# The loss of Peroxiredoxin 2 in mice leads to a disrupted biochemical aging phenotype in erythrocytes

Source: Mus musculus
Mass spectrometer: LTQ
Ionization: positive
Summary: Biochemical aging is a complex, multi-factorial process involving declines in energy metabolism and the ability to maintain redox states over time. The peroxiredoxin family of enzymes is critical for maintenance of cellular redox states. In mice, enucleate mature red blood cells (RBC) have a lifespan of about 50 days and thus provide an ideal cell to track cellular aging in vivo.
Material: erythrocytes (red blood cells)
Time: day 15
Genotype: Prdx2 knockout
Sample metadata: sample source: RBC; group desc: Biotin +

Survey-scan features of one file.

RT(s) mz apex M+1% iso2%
213 425.1 4.6e4 - -
213 416.2 4.2e4 - -
213 448.8 3.7e4 - -
213 428.2 3.4e4 - -
213 603.0 2.3e4 - -
213 312.1 2.3e4 - -
213 465.0 2.3e4 35 -
213 592.8 2.2e4 - -
213 392.0 2.2e4 - -
213 452.1 2.2e4 - -
213 331.0 2.2e4 - -
213 407.4 2.2e4 - -
213 399.2 2.0e4 - -
213 564.2 1.6e4 - -
213 420.1 1.5e4 - -
213 604.0 1.5e4 - -
213 469.5 1.5e4 - -
213 683.2 1.4e4 - -
214 596.0 7.0e4 - -
214 597.0 5.7e4 - -
214 137.2 4.9e4 - -
214 427.2 4.8e4 - -
214 426.2 3.7e4 - -
214 314.1 3.1e4 - -
214 591.8 2.6e4 - -
214 611.9 2.6e4 50 -
214 610.7 2.1e4 - -
214 605.8 1.7e4 - -
214 455.3 1.6e4 - -
214 389.3 1.4e4 - -
214 321.0 1.4e4 - -
214 468.1 1.3e4 - -
214 459.9 1.3e4 - -
214 616.0 1.3e4 51 -
214 476.9 1.1e4 - -
214 609.4 1.0e4 - -
214 423.2 6.9e4 - -
214 593.9 6.8e4 - -
214 415.2 3.5e4 - -
214 430.6 2.9e4 32 -
214 267.1 2.8e4 - -
214 443.9 2.7e4 - -
214 408.6 1.6e4 - -
214 456.6 1.6e4 35 -
214 606.8 1.5e4 - -
214 610.1 1.5e4 - -
214 451.0 1.3e4 - -
214 758.8 1.2e4 - -
214 382.3 6.2e4 - -
214 219.1 4.2e4 - -
214 289.1 2.7e4 - -
214 578.1 2.4e4 - -
214 429.3 2.2e4 - -
214 607.4 1.9e4 - -
214 590.9 1.8e4 - -
214 422.2 1.7e4 - -
214 292.1 1.7e4 - -
214 309.1 1.4e4 - -
215 298.0 3.4e4 - -
215 413.2 2.5e4 - -
215 281.1 2.0e4 - -
215 398.1 1.7e4 - -
215 265.1 1.4e4 - -
215 291.1 1.3e4 - -
215 308.1 1.1e4 - -
215 464.0 5.2e4 - -
215 357.2 2.8e4 - -
215 409.9 2.7e4 - -
215 696.5 2.0e4 34 -
215 311.0 2.0e4 - -
215 453.4 1.3e4 - -
215 212.1 4.7e4 - -
215 329.4 3.7e4 - -
215 306.2 1.4e4 - -
215 441.2 1.4e4 - -
215 340.0 1.2e4 - -
216 364.2 4.4e4 - -
216 271.1 2.6e4 - -
216 371.2 1.0e4 - -
216 412.5 2.3e4 - -
217 262.1 1.4e4 - -
217 327.2 4.2e4 35 -
217 329.8 2.9e4 - -
217 305.2 2.3e4 - -
218 343.2 4.4e4 - -
218 344.1 1.8e4 - -
218 303.1 1.4e4 - -
218 342.3 1.3e4 - -
218 332.1 1.0e4 - -
218 297.0 2.1e4 - -
218 337.2 1.1e4 - -
219 377.3 2.0e4 - -
219 330.1 1.6e4 - -
219 370.4 1.4e4 - -
219 346.3 1.1e4 - -
219 379.1 6.8e4 19 -
219 463.9 5.6e4 25 10
219 378.0 3.4e4 - -
219 382.1 1.5e4 - -
219 740.3 1.2e4 41 -
